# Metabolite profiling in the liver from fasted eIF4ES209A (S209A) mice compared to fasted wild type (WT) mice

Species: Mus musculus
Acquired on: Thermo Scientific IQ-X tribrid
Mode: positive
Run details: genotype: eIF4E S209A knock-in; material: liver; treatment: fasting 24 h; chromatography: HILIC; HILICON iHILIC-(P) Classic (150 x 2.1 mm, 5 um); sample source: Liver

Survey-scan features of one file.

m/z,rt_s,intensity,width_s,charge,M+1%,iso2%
163.133,378,4.3e4,71,-,-,-
263.095,378,4.1e4,8,-,-,-
131.118,378,2.9e4,42,-,-,-
183.079,378,2.8e4,9,-,-,-
304.139,380,2.9e5,8,1,24,-
231.170,380,2.3e5,8,-,-,-
808.146,380,1.6e5,11,1,31,-
212.107,380,1.6e5,14,-,-,-
423.183,380,1.3e5,37,-,-,-
274.111,380,1.3e5,8,-,-,-
187.127,380,1.1e5,75,-,-,-
147.044,380,1.1e5,8,-,-,-
298.096,380,9.9e4,12,-,-,-
331.162,380,9.1e4,8,-,-,-
204.098,380,8.0e4,11,-,-,-
172.153,380,8.0e4,78,-,-,-
119.049,380,7.5e4,9,-,-,-
72.790,380,7.4e4,8,-,-,-
291.464,380,7.1e4,8,-,-,-
288.865,380,7.0e4,8,-,-,-
895.204,380,6.4e4,16,-,-,-
72.791,380,6.2e4,8,-,-,-
270.110,380,5.6e4,8,-,-,-
150.055,380,5.1e4,14,-,-,-
149.023,380,5.0e4,20,-,-,-
310.132,380,4.5e4,5,-,-,-
279.160,380,4.5e4,14,-,-,-
105.954,380,4.2e4,16,-,-,-
179.064,380,4.1e4,26,-,-,-
315.172,380,4.0e4,11,-,-,-
997.252,380,4.0e4,9,-,-,-
168.077,380,4.0e4,22,-,-,-
174.128,380,3.9e4,43,-,-,-
155.154,380,3.9e4,71,-,-,-
225.087,380,3.9e4,8,-,-,-
96.044,380,3.9e4,76,-,-,-
166.117,380,3.9e4,28,-,-,-
84.044,380,3.8e4,14,-,-,-
123.040,380,3.3e4,17,-,-,-
116.144,380,3.3e4,25,-,-,-
272.151,380,3.2e4,19,-,-,-
115.050,380,3.1e4,14,-,-,-
117.102,380,3.0e4,30,-,-,-
225.135,380,3.0e4,22,-,-,-
782.570,380,2.9e4,17,-,-,-
244.118,380,2.6e4,14,-,-,-
186.088,380,2.5e4,9,-,-,-
100.039,380,2.5e4,9,-,-,-
126.075,380,2.5e4,8,-,-,-
376.198,381,3.5e5,9,1,16,-
230.103,381,2.4e5,8,-,-,-
257.113,381,2.4e5,8,-,-,-
354.128,381,2.2e5,8,1,13,-
100.112,381,2.1e5,11,-,-,-
123.044,381,1.4e5,8,-,-,-
796.071,381,9.6e4,9,3,143,-
409.178,381,9.1e4,8,-,-,-
87.351,381,8.3e4,9,-,-,-
439.102,381,7.7e4,9,-,-,-
182.072,381,7.5e4,8,-,-,-
229.118,381,7.5e4,12,-,-,-
258.134,381,7.5e4,9,-,-,-
151.042,381,7.4e4,9,-,-,-
276.066,381,7.4e4,6,-,-,-
173.092,381,7.3e4,9,-,-,-
334.174,381,6.8e4,9,-,-,-
370.102,381,6.4e4,8,-,-,-
290.119,381,5.8e4,8,-,-,-
87.353,381,5.5e4,9,-,-,-
636.309,381,4.6e4,14,-,-,-
183.078,381,4.1e4,11,-,-,-
134.060,381,3.8e4,8,-,-,-
158.118,381,3.0e4,14,-,-,-
194.102,381,2.9e4,17,-,-,-
124.059,381,2.9e4,16,-,-,-
174.149,381,2.7e4,11,-,-,-
87.463,381,2.5e4,6,-,-,-
229.155,383,1.9e5,9,-,-,-
261.079,383,1.7e5,8,-,-,-
212.086,383,1.3e5,16,-,-,-
381.160,383,1.3e5,9,-,-,-
126.091,383,1.2e5,8,-,-,-
402.190,383,7.2e4,8,-,-,-
115.123,383,6.3e4,20,-,-,-
561.190,383,5.7e4,6,-,-,-
104.072,383,4.1e4,12,-,-,-
116.107,383,3.4e4,9,-,-,-
193.133,383,2.5e4,16,-,-,-
180.069,385,1.9e5,6,-,-,-
84.081,385,7.1e4,9,-,-,-
178.107,385,6.6e4,8,-,-,-
254.070,385,4.1e4,6,-,-,-
184.073,385,3.7e4,11,-,-,-
189.087,385,3.1e4,14,-,-,-
126.022,385,2.6e4,6,-,-,-
261.145,386,1.7e5,6,-,-,-
144.066,388,1.7e5,6,-,-,-
302.087,388,1.7e5,12,-,-,-
269.040,388,1.3e5,5,-,-,-
307.097,388,1.1e5,9,-,-,-
133.061,389,1.9e5,11,-,-,-
193.082,389,1.6e5,11,-,-,-
92.037,389,1.6e5,43,-,-,-
260.074,389,1.2e5,9,-,-,-
161.571,391,3.2e5,8,-,-,-
162.656,391,2.8e5,11,-,-,-
258.064,391,2.5e5,9,-,-,-
240.054,391,1.6e5,17,-,-,-
85.028,391,1.4e5,9,-,-,-
130.123,391,7.7e4,11,-,-,-
320.171,392,3.2e5,12,-,-,-
275.135,392,1.7e5,11,-,-,-
147.022,392,9.4e4,9,-,-,-
189.030,397,3.5e5,9,-,-,-
219.048,397,3.4e5,6,-,-,-
344.091,397,3.2e5,7,-,-,-
342.132,397,3.2e5,6,-,-,-
476.229,397,2.7e5,10,-,-,-
206.102,397,2.1e5,14,-,-,-
188.092,397,1.9e5,11,-,-,-
169.044,397,1.7e5,7,-,-,-
159.602,397,1.7e5,8,-,-,-
189.123,398,2.7e5,8,-,-,-
264.108,398,2.6e5,11,-,-,-
452.251,398,2.5e5,7,-,-,-
264.126,398,2.0e5,8,-,-,-
275.123,398,1.8e5,8,-,-,-
365.208,398,1.5e5,12,-,-,-
194.118,398,1.3e5,12,-,-,-
134.081,398,1.3e5,20,-,-,-
255.091,398,1.1e5,9,-,-,-
486.281,398,9.3e4,9,-,-,-
228.232,398,8.4e4,14,-,-,-
95.060,400,3.4e5,23,-,-,-
81.045,400,3.0e5,20,-,-,-
101.071,400,2.6e5,20,-,-,-
371.316,400,2.4e5,14,-,-,-
602.772,400,2.1e5,8,-,-,-
260.197,400,2.1e5,9,-,-,-
127.050,400,2.1e5,8,-,-,-
402.148,400,2.0e5,6,-,-,-
388.174,400,1.9e5,5,-,-,-
220.118,400,1.8e5,6,-,-,-
186.124,400,1.7e5,5,-,-,-
169.134,400,1.5e5,25,-,-,-
187.127,400,1.5e5,15,-,-,-
115.123,400,1.5e5,12,-,-,-
202.180,400,1.4e5,23,-,-,-
226.144,400,1.4e5,9,-,-,-
123.085,400,1.3e5,11,-,-,-
114.066,400,1.2e5,31,-,-,-
130.086,400,1.2e5,20,-,-,-
257.085,400,1.1e5,8,-,-,-
149.024,400,8.5e4,20,-,-,-
252.144,401,3.9e5,25,-,-,-
178.107,401,3.3e5,9,-,-,-
74.096,401,3.3e5,20,-,-,-
207.124,401,3.0e5,23,-,-,-
298.142,401,2.8e5,6,-,-,-
112.087,401,2.6e5,25,-,-,-
206.140,401,1.7e5,26,-,-,-
572.196,401,1.5e5,6,-,-,-
99.055,401,1.3e5,21,-,-,-
122.071,401,1.2e5,21,-,-,-
112.051,401,1.1e5,24,-,-,-
239.139,401,1.1e5,21,-,-,-
189.114,401,1.0e5,23,-,-,-
83.060,403,3.8e5,8,-,-,-
165.114,403,3.6e5,25,-,-,-
147.076,403,3.2e5,12,-,-,-
204.123,403,1.9e5,12,-,-,-
279.093,403,9.2e4,18,-,-,-
212.165,403,8.7e4,19,-,-,-
370.247,403,8.6e4,14,-,-,-
187.108,403,6.5e4,17,-,-,-
84.081,403,6.4e4,5,-,-,-
357.214,404,3.8e5,19,-,-,-
247.129,404,3.3e5,11,-,-,-
190.119,404,2.3e5,8,-,-,-
315.159,404,2.2e5,8,-,-,-
400.133,404,1.8e5,6,-,-,-
185.627,404,1.7e5,26,-,-,-
172.116,404,1.3e5,27,-,-,-
112.076,404,1.3e5,8,-,-,-
197.090,404,1.2e5,6,-,-,-
119.083,404,1.2e5,6,-,-,-
341.146,404,7.7e4,6,-,-,-
224.151,404,6.9e4,20,-,-,-
169.097,404,6.6e4,19,-,-,-
234.097,404,6.0e4,8,-,-,-
157.097,404,5.7e4,16,-,-,-
235.081,404,4.9e4,12,-,-,-
458.217,404,4.7e4,6,-,-,-
114.091,404,4.7e4,19,-,-,-
283.122,404,4.3e4,8,-,-,-
138.055,404,4.2e4,22,-,-,-
279.159,404,3.7e4,23,-,-,-
445.165,404,3.5e4,11,-,-,-
246.145,406,3.9e5,9,1,13,-
329.174,406,1.4e5,8,-,-,-
82.065,406,9.8e4,6,-,-,-
156.102,406,8.9e4,8,-,-,-
166.086,406,7.5e4,19,-,-,-
144.077,406,7.4e4,8,-,-,-
118.078,406,6.5e4,6,-,-,-
324.149,406,5.9e4,17,-,-,-
453.166,406,5.4e4,8,-,-,-
127.073,406,4.4e4,16,-,-,-
85.028,406,4.1e4,21,-,-,-
106.086,406,4.1e4,17,-,-,-
97.040,406,3.7e4,17,-,-,-
231.124,406,3.5e4,35,-,-,-
595.325,406,3.4e4,11,-,-,-
227.139,406,3.2e4,14,-,-,-
362.139,407,2.4e5,9,1,14,-
275.070,407,2.1e5,11,-,-,-
388.058,407,1.8e5,11,1,13,-
583.172,407,6.6e4,8,-,-,-
179.049,407,5.9e4,9,-,-,-
230.096,407,4.8e4,9,-,-,-
263.160,407,3.4e4,6,-,-,-
131.082,409,3.3e5,9,-,-,-
274.092,409,2.7e5,11,1,10,-
292.103,409,1.9e5,9,-,-,-
332.095,409,1.4e5,9,-,-,-
132.066,409,1.3e5,11,-,-,-
151.054,409,1.1e5,8,-,-,-
288.193,409,1.1e5,11,-,-,-
560.206,409,1.0e5,9,-,-,-
378.213,409,7.1e4,11,-,-,-
87.279,409,6.3e4,9,-,-,-
143.082,409,6.3e4,17,-,-,-
371.100,409,6.0e4,9,-,-,-
220.093,409,3.4e4,9,-,-,-
543.183,409,3.3e4,9,-,-,-
248.098,409,3.3e4,6,-,-,-
343.234,409,2.6e4,9,-,-,-
132.077,410,1.3e5,8,-,-,-
212.107,410,1.1e5,33,-,-,-
349.143,410,1.1e5,8,-,-,-
349.138,410,8.3e4,9,-,-,-
265.085,410,8.2e4,9,-,-,-
866.838,410,7.9e4,11,-,-,-
87.280,410,6.9e4,9,-,-,-
257.150,410,6.1e4,17,-,-,-
457.270,410,5.7e4,6,-,-,-
867.239,410,5.7e4,9,-,-,-
170.100,410,5.2e4,9,-,-,-
204.098,410,5.1e4,11,-,-,-
241.155,410,4.4e4,17,-,-,-
212.111,410,4.4e4,11,-,-,-
347.102,410,4.3e4,8,-,-,-
161.165,410,4.1e4,9,-,-,-
806.569,410,3.2e4,15,1,48,-
342.168,410,2.8e4,9,-,-,-
126.103,410,2.7e4,18,-,-,-
115.087,410,2.5e4,18,-,-,-
867.439,410,2.4e4,12,-,-,-
190.107,412,3.0e5,25,-,-,-
306.155,412,2.6e5,8,1,10,-
429.156,412,1.7e5,9,1,20,-
88.076,412,1.5e5,113,-,-,-
344.089,412,1.0e5,8,-,-,-
148.060,412,9.3e4,11,-,-,-
286.140,412,8.9e4,15,-,-,-
318.166,412,7.8e4,8,-,-,-
722.366,412,6.5e4,11,3,84,-
123.964,412,6.2e4,19,-,-,-
866.638,412,6.1e4,11,-,-,-
276.156,412,5.4e4,6,-,-,-
172.097,412,5.3e4,17,-,-,-
76.039,412,5.0e4,11,-,-,-
272.113,412,4.4e4,8,-,-,-
533.195,412,4.3e4,6,-,-,-
113.071,412,3.9e4,18,-,-,-
246.134,412,3.5e4,14,-,-,-
272.126,412,3.3e4,12,-,-,-
118.062,412,2.7e4,9,-,-,-
196.081,412,2.6e4,23,-,-,-
256.082,412,2.5e4,6,-,-,-
252.049,412,2.5e4,8,-,-,-
261.120,414,3.7e5,9,1,12,-
229.118,414,2.3e5,25,1,9,-
359.204,414,1.4e5,8,-,-,-
722.533,414,5.8e4,12,3,84,-
328.153,414,5.6e4,8,-,-,-
389.240,414,4.9e4,8,-,-,-
220.064,414,4.9e4,14,-,-,-
374.158,414,4.8e4,8,-,-,-
282.101,414,4.5e4,6,-,-,-
228.087,414,4.4e4,11,-,-,-
235.064,414,4.1e4,9,-,-,-
223.093,414,3.9e4,8,-,-,-
212.080,414,3.5e4,9,-,-,-
170.084,414,3.3e4,9,-,-,-
170.086,414,3.0e4,9,-,-,-
405.200,414,2.8e4,11,-,-,-
128.082,414,2.7e4,17,-,-,-
203.139,415,3.1e5,8,-,-,-
121.966,415,1.5e5,42,-,-,-
218.102,415,1.5e5,8,-,-,-
200.092,415,1.3e5,8,-,-,-
344.148,415,7.8e4,6,-,-,-
206.060,415,7.8e4,11,-,-,-
133.032,415,7.3e4,6,-,-,-
348.166,415,6.6e4,11,-,-,-
284.134,415,5.3e4,20,-,-,-
496.340,415,4.8e4,12,-,-,-
244.093,415,4.1e4,8,-,-,-
90.058,415,4.1e4,6,-,-,-
243.109,415,3.6e4,8,-,-,-
356.147,415,3.0e4,9,-,-,-
154.086,415,3.0e4,20,-,-,-
163.080,415,3.0e4,30,-,-,-
370.198,415,2.9e4,27,-,-,-
193.002,415,2.8e4,15,-,-,-
679.510,415,2.6e4,12,-,-,-
147.113,415,2.5e4,15,-,-,-
392.192,415,2.5e4,6,-,-,-
197.103,417,3.3e5,8,1,9,-
168.077,417,2.8e5,8,-,-,-
297.112,417,1.6e5,9,-,-,-
184.073,417,1.4e5,9,-,-,-
294.137,417,1.3e5,8,-,-,-
212.086,417,1.1e5,12,-,-,-
362.102,417,9.2e4,9,-,-,-
130.123,417,7.6e4,14,-,-,-
105.068,417,4.6e4,9,-,-,-
180.077,417,4.0e4,6,-,-,-
216.087,417,3.5e4,24,-,-,-
104.072,418,2.4e5,8,-,-,-
233.915,418,1.6e5,29,-,-,-
235.913,418,1.5e5,27,-,-,-
204.087,418,6.9e4,23,-,-,-
340.108,418,3.7e4,9,-,-,-
207.019,418,3.0e4,6,-,-,-
337.109,418,2.8e4,9,-,-,-
238.093,418,2.6e4,6,-,-,-
104.074,420,1.4e5,9,-,-,-
96.281,420,3.7e4,13,-,-,-
329.102,420,2.4e4,6,-,-,-
246.097,421,7.6e4,9,-,-,-
171.076,421,7.5e4,10,-,-,-
229.085,421,5.1e4,12,-,-,-
479.115,421,4.6e4,7,-,-,-
587.140,421,4.3e4,12,-,-,-
349.080,421,3.5e4,6,-,-,-
604.130,421,3.0e4,7,-,-,-
96.283,421,2.8e4,6,-,-,-
292.122,423,3.1e5,12,1,14,13
245.080,423,1.6e5,7,-,-,-
495.110,423,1.2e5,7,-,-,-
84.044,423,6.2e4,10,-,-,-
768.623,423,4.8e4,9,-,-,-
745.139,423,4.7e4,7,-,-,-
876.612,423,4.6e4,9,-,-,-
450.256,423,3.7e4,13,-,-,-
130.022,423,3.7e4,10,-,-,-
555.131,423,3.6e4,15,-,-,-
237.911,423,3.3e4,27,-,-,-
80.964,423,2.9e4,12,-,-,-
384.151,423,2.6e4,21,-,-,-
189.087,424,3.4e5,10,1,10,-
233.113,424,3.2e5,9,1,14,-
688.588,424,2.4e5,9,1,52,13
148.097,424,2.0e5,10,-,-,-
813.603,424,1.9e5,9,1,61,28
697.102,424,1.7e5,9,1,68,69
768.122,424,1.4e5,9,-,-,-
822.116,424,1.3e5,6,1,59,59
759.609,424,1.3e5,7,-,-,-
518.093,424,1.2e5,10,-,-,-
769.121,424,1.1e5,9,1,30,-
398.034,424,9.5e4,15,-,-,-
949.137,424,9.5e4,9,1,30,-
103.956,424,8.6e4,44,-,-,-
814.104,424,7.5e4,9,2,153,-
505.059,424,7.4e4,10,-,-,-
697.602,424,6.5e4,9,-,-,-
947.132,424,6.5e4,7,-,-,-
393.079,424,5.7e4,7,-,-,-
884.623,424,5.7e4,12,2,94,-
255.028,424,5.6e4,9,-,-,-
620.125,424,5.0e4,7,-,-,-
125.651,424,4.8e4,13,-,-,-
126.395,424,4.7e4,13,-,-,-
877.610,424,4.3e4,9,-,-,-
938.618,424,4.0e4,9,-,-,-
97.345,424,3.1e4,6,-,-,-
648.063,424,2.8e4,10,-,-,-
83.456,424,2.5e4,6,-,-,-
83.455,424,2.5e4,7,-,-,-
148.004,426,3.0e5,15,-,-,-
665.179,426,2.6e5,7,1,26,12
388.174,426,2.0e5,7,1,20,-
215.103,426,1.5e5,9,-,-,-
252.034,426,1.4e5,9,-,-,-
342.132,426,1.1e5,9,-,-,-
790.193,426,1.0e5,7,-,-,-
630.075,426,1.0e5,9,-,-,-
